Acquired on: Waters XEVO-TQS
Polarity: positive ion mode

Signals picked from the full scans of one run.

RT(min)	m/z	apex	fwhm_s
0.76	349.223	6.0e7	4
0.76	261.072	6.0e7	4
0.76	349.159	5.9e7	4
0.76	349.287	5.7e7	4
0.76	260.944	5.6e7	4
0.76	261.200	5.5e7	4
0.76	349.095	5.4e7	4
0.76	260.880	5.2e7	4
0.78	348.903	5.6e7	4
0.78	393.009	5.2e7	3
0.78	393.329	4.6e7	4
0.78	392.817	4.4e7	3
0.81	179.062	5.7e7	12
0.81	178.998	5.6e7	11
0.81	178.870	5.6e7	11
0.81	179.254	5.3e7	12
0.81	178.806	5.3e7	11
0.81	178.742	4.8e7	10
0.81	178.678	4.4e7	12
0.81	178.614	4.0e7	12
0.81	269.458	4.0e7	14
0.81	181.175	3.9e7	12
0.81	180.983	3.8e7	11
0.81	180.919	3.7e7	12
0.81	180.663	3.2e7	11
0.81	181.239	3.2e7	12
0.81	180.727	3.2e7	13
0.81	267.410	3.1e7	13
0.81	178.550	2.7e7	12
0.83	267.602	6.2e7	12
0.83	179.126	5.9e7	11
0.83	179.190	5.8e7	11
0.83	178.934	5.8e7	11
0.83	268.178	5.7e7	12
0.83	267.538	5.5e7	13
0.83	270.226	4.1e7	14
0.83	181.047	3.8e7	12
0.83	179.318	3.7e7	12
0.83	180.855	3.7e7	12
0.83	356.905	3.5e7	16
